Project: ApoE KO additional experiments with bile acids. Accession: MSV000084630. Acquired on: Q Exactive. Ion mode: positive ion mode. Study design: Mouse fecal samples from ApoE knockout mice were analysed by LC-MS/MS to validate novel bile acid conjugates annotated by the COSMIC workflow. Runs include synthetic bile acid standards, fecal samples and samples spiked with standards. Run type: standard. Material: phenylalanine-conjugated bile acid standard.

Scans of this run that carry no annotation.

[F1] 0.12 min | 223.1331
mz         Abund
93.0704    0.35
99.0445    0.51
107.0859   0.86
109.1017   0.33
135.1168   0.40
149.0962   0.85
163.1118   0.39
177.1274   0.32
205.1220   0.43
223.1311   1.00

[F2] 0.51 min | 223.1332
mz         Abund
93.0704    0.35
99.0445    0.51
107.0861   0.92
109.1014   0.43
135.1170   0.38
149.0964   1.00
163.1117   0.38
177.1271   0.36
205.1213   0.32
223.1310   1.00

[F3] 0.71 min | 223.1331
mz         Abund
69.0343    0.33
93.0705    0.40
99.0446    0.40
107.0860   0.72
135.1167   0.39
149.0964   0.91
159.1172   0.34
163.1117   0.38
199.9968   0.32
223.1308   1.00

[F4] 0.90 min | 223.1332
mz         Abund
69.0344    0.29
93.0704    0.38
99.0446    0.46
107.0860   0.89
121.1012   0.31
135.1171   0.41
149.0963   0.79
163.1117   0.33
205.1212   0.30
223.1308   1.00

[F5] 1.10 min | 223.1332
mz         Abund
99.0446    0.38
107.0860   0.88
109.1017   0.33
135.1168   0.41
149.0963   0.83
159.1172   0.34
163.1121   0.44
199.9973   0.32
205.1222   0.37
223.1308   1.00

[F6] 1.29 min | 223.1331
mz         Abund
81.0706    0.28
84.9604    0.29
99.0447    0.33
107.0860   0.78
121.1015   0.30
135.1169   0.39
149.0963   0.76
163.1117   0.37
205.1226   0.30
223.1312   1.00

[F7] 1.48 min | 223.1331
mz         Abund
93.0703    0.31
95.0860    0.29
99.0445    0.43
107.0859   0.81
109.1016   0.28
135.1172   0.38
149.0964   0.83
163.1115   0.33
205.1218   0.34
223.1310   1.00

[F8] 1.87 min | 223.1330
mz         Abund
93.0705    0.32
99.0444    0.24
107.0859   0.66
135.0811   0.25
135.1171   0.36
149.0963   0.76
163.1118   0.39
176.9807   0.27
199.9972   0.32
223.1314   1.00

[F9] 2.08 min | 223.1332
mz         Abund
93.0704    0.31
99.0446    0.40
107.0860   0.81
109.1020   0.31
135.1172   0.36
149.0963   0.76
163.1118   0.40
199.9965   0.36
205.1227   0.31
223.1311   1.00

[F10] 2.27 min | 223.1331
mz         Abund
93.0704    0.32
99.0445    0.33
107.0859   0.69
135.1168   0.30
149.0963   0.76
159.1171   0.26
163.1117   0.37
176.9808   0.25
199.9965   0.35
223.1315   1.00

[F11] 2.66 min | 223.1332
mz         Abund
93.0704    0.28
99.0447    0.36
107.0861   0.66
135.1171   0.27
149.0964   0.68
163.1118   0.30
177.1273   0.32
199.9970   0.35
205.1218   0.25
223.1313   1.00

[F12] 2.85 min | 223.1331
mz         Abund
93.0705    0.23
99.0445    0.30
107.0860   0.54
149.0963   0.53
163.1119   0.25
176.9805   0.22
177.1270   0.23
199.9966   0.25
205.1222   0.24
223.1318   1.00

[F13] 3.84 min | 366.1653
mz         Abund
80.9485    1.00
82.9455    0.41
125.1559   0.04
154.0942   0.05
202.1083   0.08
296.8233   0.06
298.0175   0.06
308.7625   0.09
315.0422   0.07
366.1653   0.96

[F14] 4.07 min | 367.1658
mz         Abund
59.0500    0.19
80.9485    0.83
82.9455    0.23
123.0424   0.09
123.0807   0.11
160.0760   0.15
266.1182   0.07
307.1451   0.07
349.1542   0.17
367.1667   1.00

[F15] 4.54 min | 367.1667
mz         Abund
59.0501    0.11
80.9485    0.65
82.9455    0.18
123.0421   0.08
160.0759   0.12
182.0810   0.10
237.1102   0.07
266.1182   0.06
349.1554   0.15
367.1667   1.00

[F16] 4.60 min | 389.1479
mz         Abund
55.9811    0.02
70.0051    0.03
80.9486    0.28
82.9456    0.11
83.0497    0.04
175.0163   0.04
333.1382   0.04
389.1479   1.00

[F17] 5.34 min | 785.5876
mz         Abund
86.0970    0.13
125.0001   0.04
146.9823   0.05
184.0735   1.00
185.0772   0.12

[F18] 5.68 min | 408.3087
mz         Abund
81.0192    1.00
94.0269    0.38
150.0892   0.12
164.1048   0.15
178.1204   0.15
206.1515   0.11
221.1752   0.12
236.1624   0.17
250.1779   0.70
266.1727   0.17

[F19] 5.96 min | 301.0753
mz         Abund
62.9825    0.09
82.9456    0.12
123.0421   0.08
173.0188   0.07
175.0345   1.00
184.9800   0.10
242.9388   0.05
260.1229   0.06
283.2830   0.06
301.0753   0.85

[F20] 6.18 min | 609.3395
mz         Abund
64.9782    0.11
80.9485    0.07
82.9453    0.05
90.9774    0.09
123.0421   0.10
158.9644   0.04
200.9523   0.15
216.9236   0.05
218.9207   0.04
609.3403   1.00

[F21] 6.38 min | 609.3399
mz         Abund
64.9782    0.24
82.9458    0.05
90.9772    0.06
123.0421   0.06
158.9641   0.03
200.9526   0.29
216.9233   0.04
226.9516   0.04
336.9274   0.05
609.3411   1.00

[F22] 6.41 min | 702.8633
mz         Abund
90.9772    0.45
158.9642   0.59
226.9516   1.00
294.9384   0.05
362.9263   0.15

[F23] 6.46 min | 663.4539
mz         Abund
57.0707    0.26
327.0780   0.32
383.1407   0.51
439.2034   0.69
495.2662   1.00
551.3287   0.41
607.3915   0.19

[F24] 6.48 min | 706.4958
mz         Abund
57.0707    0.16
327.0784   0.12
383.1408   0.34
439.2037   0.61
495.2665   1.00
551.3293   0.45
607.3915   0.39
663.4544   0.19

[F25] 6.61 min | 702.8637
mz         Abund
90.9772    0.45
158.9642   0.54
226.9516   1.00
362.9268   0.15

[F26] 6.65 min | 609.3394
mz         Abund
64.9782    0.37
90.9773    0.07
123.0421   0.08
132.9874   0.08
158.9649   0.04
193.0840   0.03
200.9523   0.61
268.9632   0.04
336.9264   0.14
609.3406   1.00

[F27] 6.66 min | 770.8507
mz         Abund
90.9772    0.44
158.9642   0.55
226.9516   1.00
294.9386   0.04
362.9265   0.20
430.9152   0.07

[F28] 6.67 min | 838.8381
mz         Abund
90.9772    0.33
158.9642   0.45
226.9516   1.00
294.9390   0.05
362.9266   0.19
430.9141   0.13

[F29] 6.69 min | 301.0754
mz         Abund
62.9825    0.08
82.9455    0.13
123.0418   0.10
162.9978   0.06
165.0140   0.06
175.0343   0.57
197.0788   0.07
233.0404   0.07
260.1248   0.12
301.0749   1.00

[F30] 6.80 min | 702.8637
mz         Abund
90.9772    0.45
158.9643   0.56
226.9517   1.00
294.9388   0.04
362.9266   0.15
430.9135   0.04

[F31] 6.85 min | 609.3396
mz         Abund
64.9782    0.37
90.9774    0.07
123.0418   0.03
132.9876   0.06
200.9525   0.61
226.9512   0.04
336.9284   0.10
609.3404   1.00

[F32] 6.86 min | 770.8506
mz         Abund
90.9772    0.44
158.9643   0.53
226.9517   1.00
362.9265   0.17
430.9141   0.07

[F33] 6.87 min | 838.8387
mz         Abund
90.9772    0.32
158.9643   0.51
226.9517   1.00
362.9267   0.19
430.9145   0.13

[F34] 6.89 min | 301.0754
mz         Abund
62.9826    0.10
64.9782    0.06
82.9455    0.09
90.9775    0.09
123.0421   0.10
173.0188   0.06
175.0344   0.47
233.0409   0.06
260.1245   0.10
301.0754   1.00

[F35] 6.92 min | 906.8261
mz         Abund
90.9772    0.37
158.9641   0.46
226.9516   1.00
362.9260   0.19
430.9136   0.12

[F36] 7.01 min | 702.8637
mz         Abund
90.9772    0.45
158.9642   0.55
226.9517   1.00
362.9266   0.16

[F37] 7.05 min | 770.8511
mz         Abund
90.9772    0.42
158.9642   0.54
226.9516   1.00
362.9266   0.16
430.9140   0.07

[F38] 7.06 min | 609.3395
mz         Abund
64.9782    0.42
90.9773    0.05
123.0421   0.06
132.9875   0.05
158.9642   0.03
200.9523   0.66
226.9508   0.03
268.9630   0.03
336.9283   0.11
609.3397   1.00

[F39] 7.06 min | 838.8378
mz         Abund
90.9772    0.35
158.9642   0.49
226.9516   1.00
294.9396   0.04
362.9266   0.19
430.9141   0.13

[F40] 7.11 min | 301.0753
mz         Abund
62.9825    0.07
64.9781    0.07
82.9457    0.09
90.9771    0.06
123.0419   0.08
175.0342   0.46
233.0402   0.07
260.1247   0.11
283.2838   0.09
301.0750   1.00

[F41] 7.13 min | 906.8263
mz         Abund
90.9772    0.38
158.9642   0.56
226.9516   1.00
294.9378   0.04
362.9261   0.17
430.9143   0.15

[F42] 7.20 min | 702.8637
mz         Abund
90.9772    0.45
158.9642   0.55
226.9516   1.00
294.9388   0.04
362.9264   0.16

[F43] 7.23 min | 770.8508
mz         Abund
90.9772    0.42
158.9642   0.57
226.9516   1.00
362.9266   0.19
430.9146   0.07

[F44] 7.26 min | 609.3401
mz         Abund
64.9782    0.45
90.9773    0.05
123.0423   0.04
132.9875   0.04
158.9645   0.03
200.9525   0.64
226.9519   0.03
336.9268   0.16
609.3403   1.00

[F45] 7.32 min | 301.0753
mz         Abund
62.9825    0.07
82.9454    0.11
90.9773    0.08
123.0418   0.08
165.0143   0.04
175.0342   0.36
233.0399   0.05
260.1250   0.09
283.2822   0.07
301.0752   1.00

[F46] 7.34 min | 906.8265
mz         Abund
90.9772    0.39
158.9642   0.49
226.9516   1.00
362.9272   0.18
430.9136   0.13

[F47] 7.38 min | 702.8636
mz         Abund
90.9772    0.46
158.9642   0.56
226.9517   1.00
362.9264   0.16

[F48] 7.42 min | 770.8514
mz         Abund
90.9772    0.43
158.9643   0.57
226.9517   1.00
362.9265   0.18
430.9137   0.06

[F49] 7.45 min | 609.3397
mz         Abund
64.9782    0.40
90.9775    0.04
132.9879   0.03
158.9649   0.04
200.9525   0.70
226.9526   0.03
336.9270   0.13
609.3408   1.00

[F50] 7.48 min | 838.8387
mz         Abund
90.9772    0.36
158.9642   0.53
226.9517   1.00
294.9398   0.04
362.9267   0.18
430.9140   0.13

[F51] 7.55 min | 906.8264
mz         Abund
90.9772    0.33
158.9641   0.45
226.9516   1.00
362.9263   0.16
430.9142   0.13

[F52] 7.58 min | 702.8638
mz         Abund
90.9772    0.45
158.9642   0.56
226.9517   1.00
294.9391   0.05
362.9264   0.17

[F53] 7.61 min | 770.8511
mz         Abund
90.9772    0.44
158.9642   0.53
226.9517   1.00
362.9267   0.17
430.9145   0.06

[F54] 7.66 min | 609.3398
mz         Abund
64.9782    0.40
90.9773    0.04
123.0420   0.03
158.9644   0.03
200.9524   0.59
226.9516   0.04
336.9270   0.12
609.3402   1.00

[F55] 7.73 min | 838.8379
mz         Abund
90.9772    0.27
158.9642   0.39
226.9516   1.00
294.9389   0.05
362.9263   0.25
430.9135   0.15

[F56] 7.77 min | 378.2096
mz         Abund
257.0836   0.04
308.9000   0.07
331.1361   0.04
333.1525   0.11
335.1667   0.53
337.1825   1.00
353.1780   0.06
355.1931   0.85
376.1926   0.08
378.2096   0.55

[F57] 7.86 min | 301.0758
mz         Abund
84.9603    0.12
208.8832   0.26
226.8936   0.41
236.8781   0.69
253.8810   0.09
254.8882   1.00
259.8935   0.15
277.9039   0.25
295.8909   0.07
301.0748   0.47

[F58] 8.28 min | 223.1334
mz         Abund
93.0702    0.35
99.0447    0.42
107.0859   0.95
135.1172   0.35
149.0963   0.91
159.1170   0.29
163.1117   0.50
177.1269   0.32
199.9964   0.37
223.1305   1.00

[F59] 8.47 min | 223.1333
mz         Abund
81.0705    0.30
93.0706    0.27
99.0445    0.46
107.0860   0.71
109.1018   0.28
135.1173   0.37
149.0964   0.72
163.1118   0.28
205.1225   0.35
223.1319   1.00

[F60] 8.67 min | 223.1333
mz         Abund
69.0343    0.34
95.0860    0.32
99.0447    0.37
107.0860   0.90
135.1170   0.37
149.0963   0.97
163.1121   0.40
199.9961   0.33
205.1225   0.39
223.1313   1.00

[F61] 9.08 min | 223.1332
mz         Abund
81.0705    0.33
93.0704    0.32
99.0445    0.44
107.0860   0.77
135.1171   0.38
149.0963   0.85
163.1117   0.39
199.9974   0.31
205.1226   0.35
223.1314   1.00
